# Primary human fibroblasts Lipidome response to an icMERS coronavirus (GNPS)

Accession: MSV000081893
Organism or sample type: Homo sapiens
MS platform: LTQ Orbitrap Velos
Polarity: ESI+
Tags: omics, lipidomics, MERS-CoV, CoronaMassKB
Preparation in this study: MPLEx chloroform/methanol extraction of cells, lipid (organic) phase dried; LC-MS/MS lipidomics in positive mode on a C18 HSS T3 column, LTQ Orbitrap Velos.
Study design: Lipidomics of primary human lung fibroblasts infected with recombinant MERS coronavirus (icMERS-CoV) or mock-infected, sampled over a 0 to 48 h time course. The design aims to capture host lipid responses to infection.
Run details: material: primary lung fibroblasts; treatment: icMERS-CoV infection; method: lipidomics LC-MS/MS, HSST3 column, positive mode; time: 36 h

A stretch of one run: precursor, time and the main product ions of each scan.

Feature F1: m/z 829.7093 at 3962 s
Minor (0-5%) at m/z 184.815, 687.733, 797.859, 811.245.
Intermediate (5-25%) at m/z 688.764.
Dominant (25-100%) at m/z 184.059, 811.871.

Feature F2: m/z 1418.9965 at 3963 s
Dominant (25-100%) at m/z 573.884, 684.677, 794.674, 815.748, 817.849, 819.631, 827.756, 832.139, 847.453, 853.667, 873.582, 892.824, 990.199, 1108.691, 1112.735, 1254.394, 1318.843, 1358.452, 1362.057, 1376.592, 1401.519, 1402.377.

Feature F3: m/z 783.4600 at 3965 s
Minor (0-5%) at m/z 277.297, 293.359, 305.308, 642.834, 725.789, 726.782, 763.412.
Intermediate (5-25%) at m/z 183.949, 340.067, 341.084, 341.961, 390.453, 723.653, 724.699, 764.692.
Dominant (25-100%) at m/z 389.465, 391.468, 407.410, 408.469, 409.439, 765.760, 766.508.

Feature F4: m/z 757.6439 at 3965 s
Minor (0-5%) at m/z 429.245, 625.846, 639.901, 644.710, 645.612, 669.761, 711.762, 725.879.
Intermediate (5-25%) at m/z 184.136, 503.167, 505.392, 616.688, 626.843, 640.815, 672.747, 697.584, 698.690, 721.964, 738.779, 740.632.
Dominant (25-100%) at m/z 699.812, 739.833.

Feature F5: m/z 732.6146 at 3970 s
Minor (0-5%) at m/z 125.000.
Intermediate (5-25%) at m/z 102.985, 193.016.
Dominant (25-100%) at m/z 120.995, 184.073.

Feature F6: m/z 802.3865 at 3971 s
Minor (0-5%) at m/z 662.773, 741.935, 743.813, 755.764, 759.723, 770.863, 785.899.
Intermediate (5-25%) at m/z 184.858, 742.875.
Dominant (25-100%) at m/z 184.035, 661.749, 783.862, 784.874.

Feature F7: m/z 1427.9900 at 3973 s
Intermediate (5-25%) at m/z 1084.323, 1174.024, 1184.376, 1322.831, 1370.280, 1396.346.
Dominant (25-100%) at m/z 670.848, 773.800, 791.684, 821.999, 824.612, 851.964, 852.761, 853.730, 878.787, 1038.221, 1094.143, 1300.344, 1382.538, 1391.399, 1410.260, 1411.852.

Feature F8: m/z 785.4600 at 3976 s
Minor (0-5%) at m/z 132.933, 192.200, 313.099, 340.186, 365.112, 534.251, 564.343, 689.128.
Intermediate (5-25%) at m/z 124.999, 152.842, 180.795, 185.077, 385.038, 587.301, 741.041.
Dominant (25-100%) at m/z 184.073.

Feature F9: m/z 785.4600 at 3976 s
Minor (0-5%) at m/z 474.959, 697.655, 729.785, 742.816, 769.342.
Intermediate (5-25%) at m/z 342.098, 343.184, 390.479, 407.472, 669.773, 711.938, 724.733, 726.707, 727.837, 741.764, 749.143, 750.155.
Dominant (25-100%) at m/z 184.111, 725.725, 766.963, 767.900, 768.567.

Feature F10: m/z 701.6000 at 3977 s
Minor (0-5%) at m/z 269.230, 270.332, 387.462, 642.839, 643.805, 665.768, 669.838, 681.775, 684.825.
Intermediate (5-25%) at m/z 375.330, 376.320, 377.299, 641.726.
Dominant (25-100%) at m/z 357.321, 358.331, 359.327, 429.364, 430.389, 431.376, 682.764, 683.717.

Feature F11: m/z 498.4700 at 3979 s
Minor (0-5%) at m/z 240.268, 241.272, 268.300, 269.303, 296.331, 297.335, 479.538.
Dominant (25-100%) at m/z 498.466.

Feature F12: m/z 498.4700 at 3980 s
Dominant (25-100%) at m/z 479.677, 480.582.

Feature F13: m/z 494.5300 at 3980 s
Dominant (25-100%) at m/z 439.228, 476.513, 477.466.

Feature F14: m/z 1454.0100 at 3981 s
Intermediate (5-25%) at m/z 827.730, 844.780, 875.588, 1025.781.
Dominant (25-100%) at m/z 575.716, 576.615, 602.584, 603.589, 604.606, 848.737, 849.681, 850.613, 851.539, 852.571, 853.593, 865.579, 876.604, 877.667, 878.733, 879.708, 1394.314, 1436.460.

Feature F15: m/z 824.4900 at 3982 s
Intermediate (5-25%) at m/z 265.281, 537.527, 551.577, 579.713, 633.865, 639.778, 641.826, 642.874, 643.894, 644.796, 661.873, 662.908, 766.795, 781.140, 781.760, 807.888.
Dominant (25-100%) at m/z 184.084, 683.788, 764.696, 765.723, 805.983, 806.897.

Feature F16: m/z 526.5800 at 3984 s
Intermediate (5-25%) at m/z 508.748.
Dominant (25-100%) at m/z 507.810.

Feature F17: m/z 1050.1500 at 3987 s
Minor (0-5%) at m/z 268.299, 296.330.
Dominant (25-100%) at m/z 524.575, 525.578, 526.582.

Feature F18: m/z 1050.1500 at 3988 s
Minor (0-5%) at m/z 527.312.
Dominant (25-100%) at m/z 524.800, 525.684, 526.586.

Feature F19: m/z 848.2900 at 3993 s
Minor (0-5%) at m/z 151.042, 241.091, 283.048, 296.104, 297.099.
Intermediate (5-25%) at m/z 167.055, 185.076, 222.084, 223.080, 226.042, 227.037, 240.095, 281.050, 295.103, 299.061, 300.062, 301.059.
Dominant (25-100%) at m/z 149.045, 184.073, 221.084, 225.042, 239.094.

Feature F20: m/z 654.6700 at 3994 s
Minor (0-5%) at m/z 95.085, 97.101, 264.267, 268.289, 304.307, 368.388, 370.397, 618.648, 634.643, 635.682, 637.640.
Intermediate (5-25%) at m/z 266.283, 267.287, 284.294, 285.298, 286.299, 302.305, 303.308, 369.390, 598.444.
Dominant (25-100%) at m/z 636.655.

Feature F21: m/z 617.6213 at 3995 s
Intermediate (5-25%) at m/z 253.214, 267.248, 281.241, 295.280, 309.313, 323.322, 337.376, 351.386, 365.385, 379.398, 393.447, 407.411, 421.420, 435.496, 449.471, 477.521, 491.584, 533.584, 547.653, 561.641, 571.703.
Dominant (25-100%) at m/z 599.711.

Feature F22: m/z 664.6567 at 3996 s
Minor (0-5%) at m/z 551.398.
Intermediate (5-25%) at m/z 552.399, 607.424, 629.625, 647.697.
Dominant (25-100%) at m/z 608.473, 646.746.

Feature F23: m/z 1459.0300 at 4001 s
Intermediate (5-25%) at m/z 555.681, 655.704, 732.978, 763.809, 853.682, 883.201, 884.894, 885.810, 897.133, 898.812, 1131.807, 1189.229, 1210.078, 1309.471, 1312.808, 1398.687, 1428.758, 1440.732.
Dominant (25-100%) at m/z 1400.200, 1401.562, 1415.623, 1441.480.

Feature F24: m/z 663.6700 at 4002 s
Intermediate (5-25%) at m/z 439.202, 607.389.
Dominant (25-100%) at m/z 495.264, 551.327.

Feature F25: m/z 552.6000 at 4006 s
Minor (0-5%) at m/z 268.299, 272.294, 282.315, 324.362.
Intermediate (5-25%) at m/z 294.315, 295.318, 297.334, 300.325, 533.584, 534.596.
Dominant (25-100%) at m/z 296.331, 552.603.

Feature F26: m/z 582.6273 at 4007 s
Intermediate (5-25%) at m/z 171.112, 269.302, 282.314, 283.262, 285.335, 353.399, 357.391.
Dominant (25-100%) at m/z 268.300, 272.294, 273.298, 286.216, 296.331, 297.334, 298.309, 300.325, 301.328, 324.362, 325.366, 328.357, 329.360, 356.388, 563.633.

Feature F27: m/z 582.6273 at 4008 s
Intermediate (5-25%) at m/z 282.342, 286.241, 300.321, 301.360, 522.698, 523.570, 524.618, 526.529, 527.569, 536.606, 546.640, 547.570, 566.565.
Dominant (25-100%) at m/z 563.742, 564.660, 565.684.

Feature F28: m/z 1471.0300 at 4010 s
Intermediate (5-25%) at m/z 876.610, 879.827, 1410.652, 1436.089.
Dominant (25-100%) at m/z 441.341, 852.685, 867.864, 868.639, 869.629, 871.558, 875.682, 877.717, 878.640, 893.746, 894.761, 895.679, 896.635, 897.636, 1350.326, 1397.149, 1452.573, 1453.568.

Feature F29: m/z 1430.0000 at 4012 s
Intermediate (5-25%) at m/z 794.742, 837.749, 1254.897, 1386.488, 1411.443.
Dominant (25-100%) at m/z 580.652, 613.768, 803.527, 851.629, 852.732, 855.643, 948.764, 1112.007, 1152.168, 1175.820, 1240.149, 1356.489, 1364.170, 1370.438, 1398.360, 1412.465, 1413.487.

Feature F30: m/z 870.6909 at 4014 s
Minor (0-5%) at m/z 184.866, 614.635, 757.859, 781.990, 785.816, 808.966, 810.209, 813.875, 814.811, 829.038, 834.979, 838.931.
Intermediate (5-25%) at m/z 685.680, 729.864, 811.054, 811.824, 812.870, 827.582, 852.043, 853.829.
Dominant (25-100%) at m/z 184.022, 852.930.

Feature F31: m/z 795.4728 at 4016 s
Minor (0-5%) at m/z 616.965, 617.862, 632.768, 633.816, 655.736, 671.881, 735.799, 737.783.
Intermediate (5-25%) at m/z 184.051, 340.059, 614.737, 615.726, 654.675, 736.808, 738.743, 739.796, 776.886.
Dominant (25-100%) at m/z 403.481, 421.488, 778.013, 778.733.

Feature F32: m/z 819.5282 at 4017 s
Minor (0-5%) at m/z 185.032, 444.435, 678.809, 759.926.
Intermediate (5-25%) at m/z 322.011, 634.726, 800.894, 801.845, 802.679.
Dominant (25-100%) at m/z 183.965, 445.524, 463.523.

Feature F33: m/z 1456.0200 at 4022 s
Intermediate (5-25%) at m/z 578.667, 604.839, 605.675, 876.713, 1162.139, 1384.636, 1396.349.
Dominant (25-100%) at m/z 577.623, 603.598, 845.591, 850.761, 851.496, 852.549, 853.676, 867.720, 878.583, 879.628, 880.772, 881.696, 1226.187, 1437.994, 1438.747.

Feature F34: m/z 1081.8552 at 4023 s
Intermediate (5-25%) at m/z 445.407, 471.462, 474.534, 479.524, 501.577, 505.394, 603.782, 629.803, 669.641, 1010.069, 1020.248, 1022.020, 1023.809, 1046.133, 1050.123, 1053.083, 1064.874.
Dominant (25-100%) at m/z 473.534, 605.754, 606.756, 781.615, 1063.934.

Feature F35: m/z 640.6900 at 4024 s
Minor (0-5%) at m/z 370.434, 568.674, 580.470, 584.691.
Intermediate (5-25%) at m/z 604.760, 605.751, 623.833.
Dominant (25-100%) at m/z 622.781.

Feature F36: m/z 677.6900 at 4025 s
Minor (0-5%) at m/z 352.409, 393.477, 410.405, 603.757, 605.796, 616.874, 618.720, 620.769, 631.828, 642.747, 643.778, 645.773, 649.786, 661.642.
Intermediate (5-25%) at m/z 546.696, 617.694, 619.719, 621.678, 641.730, 658.934, 660.817.
Dominant (25-100%) at m/z 659.808.

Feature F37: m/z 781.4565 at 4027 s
Minor (0-5%) at m/z 184.077, 392.294, 393.432, 408.160, 640.737, 656.632, 721.601, 722.650, 724.761, 725.748, 746.782.
Intermediate (5-25%) at m/z 340.022, 762.905.
Dominant (25-100%) at m/z 389.423, 407.426, 764.248.

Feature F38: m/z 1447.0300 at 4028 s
Dominant (25-100%) at m/z 600.639, 603.648, 841.844, 842.929, 847.707, 848.711, 855.592, 871.482, 872.592, 1153.422, 1243.831, 1248.413, 1273.189, 1288.300, 1290.120, 1366.665, 1387.574, 1402.413, 1411.659, 1416.307, 1428.286, 1429.395.

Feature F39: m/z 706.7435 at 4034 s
Minor (0-5%) at m/z 338.367, 581.547, 606.856, 630.737, 632.769, 647.675, 671.800, 672.752, 674.827, 676.817.
Intermediate (5-25%) at m/z 369.412, 565.750, 579.618, 580.508, 646.770, 648.786, 660.859, 670.799, 687.994.
Dominant (25-100%) at m/z 184.076, 688.843, 689.802.

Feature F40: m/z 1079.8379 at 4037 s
Intermediate (5-25%) at m/z 491.500, 519.504, 527.813, 552.767, 575.659, 667.508, 795.821, 891.679, 1008.078, 1018.228, 1021.990.
Dominant (25-100%) at m/z 473.451, 505.538, 525.699, 526.717, 553.778, 554.682, 555.586, 779.693, 1048.158, 1061.288, 1062.210.

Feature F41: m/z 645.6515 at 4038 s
Intermediate (5-25%) at m/z 337.330, 351.426, 365.436, 379.381, 393.388, 407.459, 421.421, 435.489, 449.484, 463.518, 477.542, 505.595, 519.572, 533.658, 543.641, 547.606, 561.708, 575.697, 587.697, 589.761, 609.726.
Dominant (25-100%) at m/z 627.731.

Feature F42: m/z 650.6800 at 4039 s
Minor (0-5%) at m/z 282.324, 310.384, 324.395, 356.430, 366.443, 384.439, 536.807, 537.695, 594.680, 604.796, 608.806, 614.808, 620.886, 621.783.
Intermediate (5-25%) at m/z 295.323, 323.381, 351.421, 566.847, 590.737, 592.690, 633.897.
Dominant (25-100%) at m/z 632.779.

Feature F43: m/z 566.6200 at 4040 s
Minor (0-5%) at m/z 326.400, 328.409, 356.422, 536.761.
Intermediate (5-25%) at m/z 267.291, 281.295, 282.316, 299.324, 309.377, 310.355, 547.680.
Dominant (25-100%) at m/z 300.341, 548.784, 549.678.

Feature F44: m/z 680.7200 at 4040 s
Minor (0-5%) at m/z 336.362, 338.377, 353.396, 354.372, 356.388, 366.372, 367.376, 549.576, 644.706, 661.702.
Intermediate (5-25%) at m/z 352.393, 368.388, 662.715.
Dominant (25-100%) at m/z 680.726.

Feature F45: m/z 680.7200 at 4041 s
Minor (0-5%) at m/z 624.486.
Intermediate (5-25%) at m/z 549.730, 644.841, 662.010.
Dominant (25-100%) at m/z 662.870, 663.830.

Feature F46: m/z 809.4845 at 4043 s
Minor (0-5%) at m/z 436.433, 791.099.
Intermediate (5-25%) at m/z 340.055, 750.659.
Dominant (25-100%) at m/z 417.471, 435.486, 792.419.

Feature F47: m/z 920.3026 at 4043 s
Minor (0-5%) at m/z 124.999, 147.065, 207.031, 209.011, 227.022, 285.009, 313.113, 359.027, 369.121, 550.591.
Intermediate (5-25%) at m/z 167.055, 281.050, 295.102, 355.069.
Dominant (25-100%) at m/z 149.044, 184.073, 221.084, 225.042, 239.094, 299.061.

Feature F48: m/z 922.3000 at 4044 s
Minor (0-5%) at m/z 151.041, 282.050, 283.049.
Intermediate (5-25%) at m/z 124.999, 167.055, 185.076, 222.085, 223.080, 226.042, 227.038, 240.095, 241.091, 281.050, 299.061, 300.062, 301.058, 524.575.
Dominant (25-100%) at m/z 149.044, 184.073, 221.083, 225.042, 239.094.

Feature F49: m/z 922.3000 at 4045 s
Intermediate (5-25%) at m/z 208.125, 209.065, 282.185, 283.151, 443.124, 444.235, 445.165, 837.865.
Dominant (25-100%) at m/z 207.012, 221.095, 222.120, 223.093, 281.115, 295.133, 296.142, 297.129, 369.171, 370.170, 371.168, 524.729, 904.157, 905.264.

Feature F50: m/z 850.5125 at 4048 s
Intermediate (5-25%) at m/z 526.490, 564.579, 576.724, 577.749, 625.684, 667.701, 709.905, 763.590, 773.968, 792.825, 793.959, 794.778, 807.842, 814.734, 816.020, 818.888, 833.900.
Dominant (25-100%) at m/z 184.051, 790.840, 791.739, 831.924, 832.850.

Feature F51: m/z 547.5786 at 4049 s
Minor (0-5%) at m/z 253.260.
Intermediate (5-25%) at m/z 123.049, 151.069, 165.110, 179.083, 193.133, 281.292, 295.279, 306.357, 309.318, 337.404, 361.282, 365.425, 379.385, 393.441, 463.551, 489.367, 491.591, 515.552, 528.856.
Dominant (25-100%) at m/z 529.640, 530.581.

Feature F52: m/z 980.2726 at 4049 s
Intermediate (5-25%) at m/z 184.072, 207.032, 266.998, 283.028, 324.984, 326.964, 342.996, 400.983, 415.036, 418.995.
Dominant (25-100%) at m/z 149.044, 167.055, 221.084, 225.042, 239.094, 281.051, 285.009, 299.061, 341.017, 344.975, 355.069, 359.028.

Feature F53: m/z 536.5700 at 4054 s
Minor (0-5%) at m/z 298.363, 517.753.
Intermediate (5-25%) at m/z 281.094, 519.882.
Dominant (25-100%) at m/z 503.187, 519.136.

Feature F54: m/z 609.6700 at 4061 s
Minor (0-5%) at m/z 221.118, 267.081, 356.200, 553.550, 593.419.
Intermediate (5-25%) at m/z 281.077, 371.162, 563.771, 577.273, 592.728.
Dominant (25-100%) at m/z 355.123, 590.828, 591.783.

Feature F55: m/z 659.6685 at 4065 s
Intermediate (5-25%) at m/z 239.210, 267.337, 295.326, 309.350, 323.341, 351.427, 379.444, 393.468, 407.412, 435.519, 477.653, 491.562, 519.624, 533.633, 575.705, 589.743, 601.708, 603.788, 613.817, 623.778, 641.003.
Dominant (25-100%) at m/z 641.790.

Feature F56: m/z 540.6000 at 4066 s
Minor (0-5%) at m/z 232.169, 282.315, 283.319, 296.331, 297.334, 522.588.
Intermediate (5-25%) at m/z 521.585.
Dominant (25-100%) at m/z 540.598.

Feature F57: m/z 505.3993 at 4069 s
Minor (0-5%) at m/z 193.221, 236.291, 249.295, 251.309, 253.156, 255.304, 264.196, 433.440, 435.654, 448.953, 463.703, 496.123.
Intermediate (5-25%) at m/z 281.333, 283.152, 417.335, 447.490, 449.728, 473.474, 486.592, 488.488, 497.064.
Dominant (25-100%) at m/z 487.552.

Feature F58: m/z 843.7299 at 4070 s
Minor (0-5%) at m/z 184.981, 523.563, 658.771, 784.933, 785.862, 798.039, 811.987.
Intermediate (5-25%) at m/z 524.608, 783.819, 808.040, 825.057, 826.919.
Dominant (25-100%) at m/z 184.056, 825.934.

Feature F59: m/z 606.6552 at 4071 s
Intermediate (5-25%) at m/z 294.361, 556.739, 574.713, 578.783, 587.767, 589.739.
Dominant (25-100%) at m/z 548.719, 588.765.

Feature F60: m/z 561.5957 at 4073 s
Intermediate (5-25%) at m/z 151.080, 165.103, 193.197, 281.228, 295.300, 309.327, 337.363, 339.418, 351.392, 365.441, 379.424, 393.477, 407.421, 421.512, 463.555, 477.568, 489.524, 505.582, 529.541, 542.756, 544.646.
Dominant (25-100%) at m/z 543.667.
